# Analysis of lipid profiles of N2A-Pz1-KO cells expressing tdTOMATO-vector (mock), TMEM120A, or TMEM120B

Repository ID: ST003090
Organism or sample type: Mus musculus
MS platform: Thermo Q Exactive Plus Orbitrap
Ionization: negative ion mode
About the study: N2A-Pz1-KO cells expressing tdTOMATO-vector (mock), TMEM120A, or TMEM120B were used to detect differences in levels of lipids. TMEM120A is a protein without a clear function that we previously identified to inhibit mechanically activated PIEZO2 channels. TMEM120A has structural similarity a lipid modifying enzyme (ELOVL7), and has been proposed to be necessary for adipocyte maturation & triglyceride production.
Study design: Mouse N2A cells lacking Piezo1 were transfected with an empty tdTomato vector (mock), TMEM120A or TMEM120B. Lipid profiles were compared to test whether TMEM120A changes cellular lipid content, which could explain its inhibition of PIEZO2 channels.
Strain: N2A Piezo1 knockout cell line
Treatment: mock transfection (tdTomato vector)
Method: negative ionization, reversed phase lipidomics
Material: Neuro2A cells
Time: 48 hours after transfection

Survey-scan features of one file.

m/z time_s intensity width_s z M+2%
253.1446 382 3.5e5 15 - -
445.1868 397 2.3e6 11 1 4
239.0598 421 9.1e5 20 - -
211.1341 424 2.0e6 12 1 1
239.1290 432 5.4e5 22 1 -
348.2755 441 4.5e5 12 1 -
473.2181 442 4.4e5 11 1 -
293.1759 446 4.1e5 24 - -
445.1995 460 7.2e5 12 - -
203.0327 465 4.0e5 84 - -
242.0823 466 5.2e5 31 - -
225.1497 467 4.4e5 37 - -
265.1477 469 2.0e7 15 1 5
347.1507 469 7.3e5 15 1 -
311.2226 473 4.0e5 12 1 -
297.1528 474 2.1e6 15 1 5
203.0326 478 4.6e5 36 - -
486.8975 478 9.0e5 23 - -
432.8676 479 8.0e5 24 1 -
492.8885 480 6.1e5 22 1 24
316.9074 480 3.6e5 24 - -
488.8945 483 1.6e6 23 - -
318.9044 483 4.7e5 24 - -
426.8765 484 1.2e6 23 1 -
309.1740 484 8.7e5 12 1 -
428.8735 485 2.3e6 23 1 80
490.8915 485 1.3e6 24 1 -
275.1685 488 1.4e6 12 - -
312.1718 490 9.6e5 4 1 -
353.2001 490 5.8e5 12 1 -
279.1634 491 2.9e6 12 1 5
397.2263 492 3.6e5 12 1 -
234.1580 492 3.4e5 20 1 -
257.1758 493 9.9e5 12 - -
233.1546 494 1.9e6 21 - -
494.2520 494 5.7e5 17 1 5
311.1685 494 6.9e6 15 1 5
393.1715 495 3.6e5 14 1 -
277.1808 498 1.8e6 17 1 -
302.2335 501 5.2e5 11 1 -
271.2277 501 4.8e5 52 - -
323.1896 505 7.7e5 11 1 -
619.2888 506 2.4e6 17 1 7
326.1873 508 8.6e5 3 - -
402.3587 508 3.7e5 12 - -
568.2679 510 6.1e5 16 - -
367.2158 510 5.1e5 13 - -
233.1546 510 3.7e5 6 - -
293.1791 511 3.2e6 12 - -
294.1823 512 4.7e5 13 1 6
411.2419 512 3.7e5 12 1 -
526.3145 513 3.4e6 11 1 -
325.1840 514 8.4e6 15 1 4
269.2121 515 6.6e5 49 - -
407.1871 515 4.3e5 15 1 -
424.2467 520 3.8e5 20 1 -
295.2276 520 2.1e6 18 1 -
203.0325 521 3.7e5 12 - -
571.2883 521 8.8e5 11 1 -
570.2835 521 4.8e5 19 - -
621.3044 523 1.2e6 16 - -
622.3078 525 3.8e5 16 - -
546.2831 525 3.5e5 20 - -
496.2677 525 3.5e5 12 1 -
337.2052 526 1.1e6 11 - -
653.3010 527 6.2e5 10 1 9
526.2782 527 3.7e5 26 - -
498.2622 528 3.0e6 17 1 4
552.3299 528 5.5e6 22 1 6
634.3335 528 4.2e5 21 - -
483.2724 529 5.1e5 11 1 -
474.2623 529 1.1e6 20 1 -
303.1997 530 6.7e5 12 1 -
307.1947 531 1.5e6 11 1 -
597.3039 531 5.6e6 12 1 6
219.0285 532 4.5e5 2 - -
381.2314 533 8.5e5 11 - -
217.0029 533 6.1e5 18 - -
425.2576 533 5.0e5 13 1 -
450.2623 534 1.1e7 21 1 3
250.1447 534 2.5e6 13 1 -
522.2832 534 2.5e6 20 1 -
532.2650 534 7.0e5 20 1 -
339.1996 537 3.6e6 17 1 5
626.3462 537 3.6e5 18 - -
540.3300 539 8.2e5 11 1 -
509.2880 539 1.6e6 20 1 5
409.2359 541 3.5e5 15 1 -
623.3201 543 1.1e6 18 1 -
578.3460 547 1.3e6 20 1 7
299.2226 547 6.2e5 13 1 -
602.3457 547 9.6e5 18 1 -
351.2208 548 1.5e6 11 1 -
217.0029 550 5.0e5 9 - -
249.1495 551 5.7e5 11 1 -
299.2589 551 5.0e5 18 - -
606.2807 551 4.0e5 18 - -
524.2777 552 7.1e6 18 1 5
435.2515 553 5.3e5 18 - -
500.2778 554 2.6e7 19 1 4
476.2780 554 1.5e7 21 1 4
582.2810 554 1.4e6 19 1 6
558.2811 554 7.6e5 21 1 -
395.2471 554 1.3e6 10 1 3
321.2103 554 6.5e5 11 1 -
439.2732 556 7.9e5 10 1 4
483.2994 556 5.2e5 10 - -
464.2781 558 8.9e5 21 1 4
213.1859 561 3.6e5 3 - -
628.3619 561 3.4e5 20 1 7
264.1603 563 1.3e6 20 - -
227.0539 564 3.5e5 8 - -
636.3491 564 9.8e5 10 1 8
540.3300 564 3.7e5 9 1 9
554.3462 565 1.9e7 10 1 5
217.0029 565 4.9e5 8 - -
599.3195 566 8.2e6 12 1 6
1075.6983 566 3.5e5 8 1 23
213.1859 566 1.0e6 15 - -
604.3613 567 5.5e5 15 1 -
566.3461 567 4.4e5 22 1 -
526.2933 568 7.6e6 19 1 -
337.2382 568 1.5e6 11 - -
473.2824 568 4.4e6 12 1 -
524.2988 569 3.7e6 12 1 -
281.1732 569 1.0e6 9 1 -
338.2415 569 3.6e5 10 - -
305.1946 570 1.1e6 11 1 -
217.0029 570 4.6e5 12 - -
261.1877 571 5.6e5 10 1 19
452.2780 571 1.9e6 11 1 3
304.1983 571 5.2e5 11 - -
297.2433 572 8.8e5 30 - -
200.1736 572 2.1e6 11 1 -
625.3356 573 5.6e5 13 1 -
269.2121 573 6.6e5 10 1 -
584.2964 573 5.5e5 18 - -
502.2934 574 1.4e7 17 1 4
973.6298 574 4.0e5 5 1 16
333.2200 575 8.3e5 11 1 6
981.5991 575 3.7e5 8 1 17
511.3035 575 6.7e5 10 1 -
999.6449 577 7.3e5 15 - -
580.3616 578 2.0e7 22 1 6
587.4053 578 2.2e6 11 1 -
662.3645 578 9.6e5 22 1 -
1000.6484 578 3.9e5 15 - -
489.2771 578 3.7e5 12 - -
217.0029 581 4.0e5 13 - -
490.2933 582 4.3e5 20 1 -
227.0539 582 4.2e5 19 - -
485.3371 583 9.2e5 11 1 -
211.1339 583 4.2e5 3 - -
478.2936 584 5.8e7 21 1 4
560.2968 585 2.5e6 23 1 5
957.5989 585 1.0e6 9 1 -
227.0540 586 3.8e5 78 1 -
585.3404 586 3.4e5 10 1 -
642.2997 588 5.3e5 19 - -
552.3088 589 3.8e5 19 - -
540.3664 590 5.4e6 11 1 5
614.4038 592 7.4e5 11 1 8
217.0346 592 4.3e5 34 - -
528.3090 594 3.5e6 19 1 6
225.1860 595 4.7e5 17 1 -
217.0030 596 3.8e5 91 - -
438.2988 597 1.4e6 11 1 -
606.3771 597 4.3e5 22 - -
211.1340 598 6.8e5 11 - -
213.1860 599 7.3e5 22 - -
566.3827 602 1.6e6 12 1 6
504.3092 606 6.3e6 21 1 4
586.3124 606 4.8e5 20 1 6
299.2016 610 5.4e5 12 1 -
695.3131 611 2.5e6 11 1 8
251.2016 612 4.8e5 11 - -
239.2017 614 9.8e5 15 - -
241.2173 616 1.8e6 12 1 -
582.3775 617 7.9e6 11 1 6
664.3803 619 6.4e5 11 1 7
262.0380 620 5.8e5 76 - -
480.3093 625 4.3e6 12 1 4
754.4901 625 4.3e5 11 1 -
530.3248 626 1.0e6 19 1 -
608.3928 627 2.2e6 13 1 -
219.0275 627 7.5e5 90 - -
263.0343 627 4.4e5 76 - -
227.2017 628 1.0e7 11 1 1
309.2046 630 4.3e5 11 1 -
301.2172 633 1.3e6 12 - -
277.2172 634 7.5e6 11 1 2
390.2940 634 4.3e5 11 - -
506.3249 634 9.2e6 24 1 4
588.3280 634 7.5e5 23 1 6
389.2907 635 1.8e6 11 - -
568.3983 644 2.2e6 11 1 7
422.3504 646 3.5e5 11 1 -
415.3064 646 1.3e6 12 1 -
315.2347 647 3.4e5 15 - -
307.2278 647 2.0e6 11 1 2
